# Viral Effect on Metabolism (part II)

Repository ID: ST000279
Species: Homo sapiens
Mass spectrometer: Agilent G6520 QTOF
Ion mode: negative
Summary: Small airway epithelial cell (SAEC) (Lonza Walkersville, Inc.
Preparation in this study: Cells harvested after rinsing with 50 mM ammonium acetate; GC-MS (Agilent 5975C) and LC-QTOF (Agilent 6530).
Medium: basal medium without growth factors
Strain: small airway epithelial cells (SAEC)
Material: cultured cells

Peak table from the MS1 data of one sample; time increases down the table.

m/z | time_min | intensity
565.325 | 10.28 | 1.2e3
352.857 | 10.28 | 1.2e3
163.026 | 10.30 | 1.5e3
488.271 | 10.30 | 1.3e3
250.037 | 10.30 | 1.3e3
431.178 | 10.30 | 1.2e3
285.261 | 10.30 | 1.2e3
428.259 | 10.30 | 1.2e3
492.282 | 10.32 | 1.3e3
463.284 | 10.33 | 1.9e3
531.282 | 10.33 | 1.3e3
457.287 | 10.35 | 1.3e3
347.215 | 10.37 | 1.4e3
195.042 | 10.37 | 1.4e3
430.249 | 10.37 | 1.2e3
476.310 | 10.38 | 1.5e3
263.042 | 10.40 | 2.3e3
215.037 | 10.40 | 2.1e3
511.312 | 10.40 | 1.7e3
194.985 | 10.40 | 1.4e3
312.991 | 10.40 | 1.2e3
603.345 | 10.40 | 1.2e3
235.045 | 10.42 | 1.8e3
94.981 | 10.42 | 1.7e3
311.168 | 10.42 | 1.2e3
435.278 | 10.43 | 1.8e3
488.272 | 10.43 | 1.6e3
116.999 | 10.43 | 1.5e3
514.293 | 10.43 | 1.4e3
665.342 | 10.43 | 1.3e3
390.130 | 10.43 | 1.2e3
594.963 | 10.43 | 1.2e3
98.953 | 10.45 | 2.1e3
515.288 | 10.45 | 1.9e3
472.253 | 10.45 | 1.8e3
289.117 | 10.45 | 1.3e3
280.986 | 10.47 | 2.5e3
289.074 | 10.47 | 2.2e3
265.030 | 10.47 | 1.3e3
420.244 | 10.47 | 1.2e3
490.289 | 10.47 | 1.2e3
325.187 | 10.48 | 1.6e3
543.297 | 10.48 | 1.4e3
174.958 | 10.50 | 2.1e3
462.278 | 10.50 | 1.7e3
446.269 | 10.50 | 1.7e3
503.274 | 10.50 | 1.5e3
486.252 | 10.52 | 1.6e3
501.272 | 10.52 | 1.5e3
471.265 | 10.52 | 1.5e3
430.245 | 10.52 | 1.3e3
233.002 | 10.53 | 2.2e3
488.278 | 10.53 | 1.6e3
429.255 | 10.53 | 1.2e3
323.203 | 10.53 | 1.1e3
267.146 | 10.55 | 1.7e3
635.360 | 10.55 | 1.7e3
516.278 | 10.55 | 1.5e3
431.174 | 10.55 | 1.5e3
441.106 | 10.55 | 1.4e3
500.265 | 10.55 | 1.2e3
347.212 | 10.57 | 1.4e3
505.275 | 10.57 | 1.3e3
457.283 | 10.57 | 1.2e3
365.237 | 10.58 | 1.7e3
347.084 | 10.58 | 1.3e3
277.051 | 10.60 | 1.8e3
474.260 | 10.60 | 1.6e3
404.230 | 10.60 | 1.5e3
446.256 | 10.60 | 1.5e3
444.973 | 10.60 | 1.3e3
325.189 | 10.62 | 1.4e3
195.037 | 10.62 | 1.3e3
145.032 | 10.62 | 1.3e3
445.257 | 10.62 | 1.3e3
492.290 | 10.62 | 1.2e3
327.020 | 10.63 | 1.7e3
156.988 | 10.65 | 1.4e3
377.193 | 10.65 | 1.3e3
491.280 | 10.65 | 1.2e3
435.282 | 10.67 | 2.0e3
156.952 | 10.67 | 1.9e3
276.049 | 10.67 | 1.9e3
564.340 | 10.67 | 1.6e3
194.059 | 10.67 | 1.5e3
471.261 | 10.67 | 1.4e3
235.001 | 10.67 | 1.3e3
773.463 | 10.67 | 1.3e3
637.364 | 10.67 | 1.2e3
460.284 | 10.68 | 1.5e3
450.299 | 10.68 | 1.3e3
417.266 | 10.70 | 2.1e3
446.265 | 10.70 | 1.7e3
564.335 | 10.70 | 1.3e3
269.044 | 10.72 | 2.3e3
254.961 | 10.72 | 1.3e3
263.102 | 10.73 | 1.9e3
287.224 | 10.73 | 1.5e3
263.106 | 10.75 | 1.7e3
178.984 | 10.75 | 1.4e3
419.242 | 10.75 | 1.3e3
311.175 | 10.75 | 1.3e3
176.930 | 10.77 | 1.7e3
404.233 | 10.77 | 1.4e3
543.294 | 10.77 | 1.3e3
545.295 | 10.77 | 1.3e3
406.243 | 10.77 | 1.2e3
624.396 | 10.77 | 1.2e3
174.961 | 10.78 | 2.1e3
289.084 | 10.78 | 2.0e3
468.258 | 10.78 | 1.3e3
689.373 | 10.78 | 1.2e3
476.314 | 10.80 | 1.7e3
327.019 | 10.80 | 1.7e3
471.265 | 10.80 | 1.6e3
254.023 | 10.80 | 1.3e3
134.974 | 10.82 | 2.3e3
430.248 | 10.82 | 1.5e3
377.186 | 10.82 | 1.3e3
369.095 | 10.82 | 1.2e3
307.016 | 10.83 | 1.5e3
431.185 | 10.83 | 1.4e3
277.052 | 10.85 | 1.8e3
491.274 | 10.85 | 1.3e3
388.815 | 10.85 | 1.3e3
755.456 | 10.87 | 2.4e3
347.217 | 10.87 | 1.4e3
505.261 | 10.87 | 1.2e3
365.236 | 10.88 | 1.9e3
269.248 | 10.88 | 1.6e3
501.270 | 10.88 | 1.5e3
221.029 | 10.88 | 1.4e3
491.290 | 10.88 | 1.3e3
195.038 | 10.88 | 1.2e3
287.225 | 10.88 | 1.2e3
230.993 | 10.90 | 2.3e3
486.250 | 10.90 | 1.8e3
476.306 | 10.90 | 1.6e3
235.044 | 10.90 | 1.6e3
445.263 | 10.90 | 1.3e3
441.111 | 10.90 | 1.2e3
592.329 | 10.92 | 1.5e3
530.287 | 10.92 | 1.3e3
391.243 | 10.93 | 1.8e3
457.282 | 10.93 | 1.2e3
171.103 | 10.93 | 1.2e3
234.050 | 10.95 | 1.6e3
404.229 | 10.95 | 1.6e3
621.353 | 10.95 | 1.6e3
460.295 | 10.95 | 1.5e3
514.292 | 10.97 | 1.9e3
287.100 | 10.97 | 1.5e3
490.287 | 10.97 | 1.3e3
500.267 | 10.97 | 1.2e3
477.300 | 10.97 | 1.2e3
528.275 | 10.97 | 1.2e3
637.353 | 10.98 | 1.5e3
392.241 | 10.98 | 1.2e3
254.027 | 11.00 | 1.4e3
537.334 | 11.00 | 1.3e3
647.362 | 11.00 | 1.2e3
365.232 | 11.02 | 1.9e3
441.107 | 11.02 | 1.3e3
330.982 | 11.03 | 1.9e3
415.258 | 11.03 | 1.2e3
388.134 | 11.05 | 2.4e3
248.050 | 11.05 | 2.2e3
495.282 | 11.05 | 1.8e3
516.276 | 11.05 | 1.5e3
603.344 | 11.05 | 1.3e3
565.326 | 11.05 | 1.2e3
435.279 | 11.07 | 2.4e3
263.046 | 11.07 | 1.7e3
462.274 | 11.07 | 1.7e3
397.141 | 11.07 | 1.2e3
347.086 | 11.07 | 1.2e3
664.359 | 11.08 | 1.2e3
650.415 | 11.08 | 1.2e3
500.261 | 11.10 | 1.6e3
235.110 | 11.10 | 1.4e3
494.296 | 11.12 | 2.1e3
517.282 | 11.12 | 2.1e3
530.294 | 11.12 | 1.5e3
600.377 | 11.12 | 1.3e3
498.266 | 11.12 | 1.3e3
377.192 | 11.12 | 1.3e3
195.042 | 11.12 | 1.3e3
504.272 | 11.12 | 1.2e3
499.283 | 11.12 | 1.2e3
263.107 | 11.13 | 2.0e3
445.254 | 11.13 | 1.9e3
516.291 | 11.13 | 1.7e3
446.262 | 11.13 | 1.6e3
531.286 | 11.15 | 2.1e3
471.263 | 11.15 | 2.0e3
474.261 | 11.15 | 2.0e3
365.238 | 11.15 | 1.7e3
277.052 | 11.15 | 1.5e3
406.247 | 11.15 | 1.4e3
499.275 | 11.15 | 1.4e3
